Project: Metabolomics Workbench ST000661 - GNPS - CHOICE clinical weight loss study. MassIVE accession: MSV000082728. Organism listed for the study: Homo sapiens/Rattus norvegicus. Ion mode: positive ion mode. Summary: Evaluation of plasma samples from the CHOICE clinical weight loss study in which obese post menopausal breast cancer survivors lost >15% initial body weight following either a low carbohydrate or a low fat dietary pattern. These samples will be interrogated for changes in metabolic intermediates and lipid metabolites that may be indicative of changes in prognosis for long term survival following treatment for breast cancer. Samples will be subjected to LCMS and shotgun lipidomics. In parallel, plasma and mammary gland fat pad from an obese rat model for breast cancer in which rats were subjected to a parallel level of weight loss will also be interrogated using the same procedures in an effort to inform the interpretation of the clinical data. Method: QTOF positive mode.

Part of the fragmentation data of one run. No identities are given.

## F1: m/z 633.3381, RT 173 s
**below 4%** 59.0629 301.1244 572.9587 195.0383
**4-15%** 616.1821 571.1790
**15-50%** 299.1363
**above 50% of base peak** 633.3419

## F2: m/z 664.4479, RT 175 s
**4-15%** 124.9982
**15-50%** 633.2155
**above 50% of base peak** 184.0724 662.3628

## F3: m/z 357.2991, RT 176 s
**below 4%** 121.1038 83.0896 79.0561 296.9717
**4-15%** 283.2904 149.1321 107.0879 274.9398 81.0749 125.1025 180.9776 97.1030 71.0876 267.0022 59.0635 296.9893 55.0576 139.1123
**15-50%** 247.2427 135.1165 338.9743 283.2619
**above 50% of base peak** 339.2938 265.2529 357.2980

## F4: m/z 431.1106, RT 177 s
**4-15%** 431.1067
**15-50%** 116.9686
**above 50% of base peak** 237.0828 195.0359

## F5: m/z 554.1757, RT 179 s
**below 4%** 265.0141
**4-15%** 297.0844 371.1312 207.0337 554.1798 225.0429 248.9830 73.0510
**15-50%** 266.9986 281.0486 429.0919
**above 50% of base peak** 371.1007 355.0717 223.0628

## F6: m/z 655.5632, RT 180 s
**4-15%** 620.3063 59.0636 582.2689 637.3505 314.2138
**15-50%** 444.3511 582.2466 462.3626 581.2351
**above 50% of base peak** 638.3107 655.5578

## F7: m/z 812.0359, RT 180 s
**4-15%** 533.9174
**15-50%** 812.0316 441.9920
**above 50% of base peak** 618.0060

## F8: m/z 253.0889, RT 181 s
**below 4%** 88.9377
**4-15%** 253.0896 134.9775
**15-50%** 59.0635
**above 50% of base peak** 195.0356 116.9684

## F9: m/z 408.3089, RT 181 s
**below 4%** 236.1636
**4-15%** 178.1168 195.0362 164.1060 221.1931 206.1185 179.1264 94.0267 362.3330
**15-50%** 362.3075 406.2915 81.0229 248.1568 206.1606
**above 50% of base peak** 250.1792 221.1758 408.3079 266.1768

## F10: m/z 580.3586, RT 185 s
**15-50%** 116.9678 580.3544
**above 50% of base peak** 195.0356

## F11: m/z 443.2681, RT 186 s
**below 4%** 365.2687
**4-15%** 339.0001 383.0011 323.2256 309.2342
**above 50% of base peak** 309.2081 443.2735

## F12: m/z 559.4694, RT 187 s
**4-15%** 499.3277 499.1575 309.2156
**above 50% of base peak** 559.4718

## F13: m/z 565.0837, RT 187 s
**below 4%** 116.9678 268.9509 353.0412
**4-15%** 565.0828 310.9983
**15-50%** 195.0360 329.0078
**above 50% of base peak** 371.0544

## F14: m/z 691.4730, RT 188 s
**4-15%** 185.0719 633.2197 631.3575
**15-50%** 195.0367 184.0743
**above 50% of base peak** 691.4692

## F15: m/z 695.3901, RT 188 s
**below 4%** 195.0382 309.2119 351.3141 59.0719
**4-15%** 184.0744 411.0328 635.4686 580.5302 59.0636 351.2989
**15-50%** 635.2108
**above 50% of base peak** 695.4004

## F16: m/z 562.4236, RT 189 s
**below 4%** 184.0728
**4-15%** 502.2791 368.2863 521.2580
**15-50%** 562.4246 218.0216
**above 50% of base peak** 217.0178

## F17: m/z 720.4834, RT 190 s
**below 4%** 435.0122 660.3328 674.4191
**15-50%** 184.0747
**above 50% of base peak** 720.4773

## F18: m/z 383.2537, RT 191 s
**below 4%** 359.2503
**4-15%** 341.2383
**15-50%** 383.2577
**above 50% of base peak** 323.2252

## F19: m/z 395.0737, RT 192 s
**4-15%** 140.9853 219.0571 98.9442
**above 50% of base peak** 201.0439 395.0734

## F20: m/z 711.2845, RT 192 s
**below 4%** 669.5142
**4-15%** 324.9064 445.0192 309.2131 445.0296 232.9823
**above 50% of base peak** 427.0109 711.2854

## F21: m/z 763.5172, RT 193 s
**below 4%** 475.2922 580.3936 704.3942 703.3397 327.2188 653.5610 579.4664 690.4415
**4-15%** 383.2455 401.2566 419.2228
**15-50%** 727.5395 653.5023 309.2092 635.4927
**above 50% of base peak** 763.5157

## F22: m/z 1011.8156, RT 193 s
**4-15%** 727.5385 309.2097
**above 50% of base peak** 667.5181 1011.8124

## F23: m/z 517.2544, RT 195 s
**below 4%** 146.8748 148.8889 457.1852
**4-15%** 323.2313
**15-50%** 232.9848
**above 50% of base peak** 517.2528

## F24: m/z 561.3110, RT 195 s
**below 4%** 519.2905
**4-15%** 561.3037 519.3130 501.3159 367.2815
**15-50%** 501.2796
**above 50% of base peak** 217.0166

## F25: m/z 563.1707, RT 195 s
**below 4%** 533.1469 195.0296
**15-50%** 117.0105 533.1713
**above 50% of base peak** 563.1743

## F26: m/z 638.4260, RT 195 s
**below 4%** 232.9792 443.2691 582.2354
**4-15%** 504.2485 578.2733 517.2519 293.0101 621.3216 337.0189 578.2083 325.0339 503.2405
**15-50%** 518.2599 582.2569 59.0639
**above 50% of base peak** 638.4245

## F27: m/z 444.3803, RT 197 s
**4-15%** 323.2319 324.2229 324.2372 341.2278 324.2597 384.2888
**15-50%** 59.0641 310.2115
**above 50% of base peak** 444.3772

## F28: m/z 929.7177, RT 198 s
**below 4%** 195.0386 869.5756 719.4174
**4-15%** 735.4393 869.4446 735.4085 869.3822 869.4072
**above 50% of base peak** 929.7176

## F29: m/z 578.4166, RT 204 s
**below 4%** 195.0347
**4-15%** 184.0718 560.4081 104.1085
**15-50%** 518.2693
**above 50% of base peak** 578.4250

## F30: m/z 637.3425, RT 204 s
**below 4%** 297.1235 165.0299 241.0646 393.0935 525.1782 525.2800 337.0237 635.3337 469.1153
**4-15%** 353.1873 525.2200
**15-50%** 581.2809
**above 50% of base peak** 637.3427

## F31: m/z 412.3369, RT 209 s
**below 4%** 310.9717 148.8886
**15-50%** 227.2028 218.0199 232.9855 293.0062 412.3354 352.0362
**above 50% of base peak** 300.2544 217.0190

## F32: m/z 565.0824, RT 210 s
**4-15%** 565.0829 310.9973 268.9504 116.9669
**15-50%** 195.0357 329.0073
**above 50% of base peak** 371.0545

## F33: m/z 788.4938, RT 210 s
**below 4%** 195.0338 786.0330 59.0690
**4-15%** 770.5576 728.1858 726.3066 647.4922 59.0635
**above 50% of base peak** 788.4954 184.0745

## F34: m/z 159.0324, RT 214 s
**4-15%** 54.9894 54.9944
**above 50% of base peak** 98.9759

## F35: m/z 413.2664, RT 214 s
**below 4%** 250.9945
**4-15%** 311.0159 217.0154
**15-50%** 353.0439 148.8894
**above 50% of base peak** 293.0039 232.9821 413.2703

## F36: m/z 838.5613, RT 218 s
**below 4%** 779.4650
**4-15%** 184.0715
**15-50%** 820.5545
**above 50% of base peak** 838.5516

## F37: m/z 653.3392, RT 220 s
**below 4%** 447.1717 597.2662 409.0865
**4-15%** 369.1800 352.9998 485.0948 541.1893 329.0964
**15-50%** 541.1566
**above 50% of base peak** 597.2179

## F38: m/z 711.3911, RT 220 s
**15-50%** 517.3311
**above 50% of base peak** 711.3856 59.0643

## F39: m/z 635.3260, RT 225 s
**below 4%** 217.0161 163.1112 283.1086 253.7724
**4-15%** 355.8778 219.1743 440.9791
**15-50%** 523.2062 579.2859 467.1360
**above 50% of base peak** 635.3339

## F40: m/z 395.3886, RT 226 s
**below 4%** 294.1762 115.0897 84.0823
**4-15%** 140.9870 232.9832 98.9408 146.8785 359.3932 116.9716 111.1189 148.8879 378.2643 59.0711
**15-50%** 293.0026 195.0336 294.0138 335.0306
**above 50% of base peak** 201.0436 395.3856
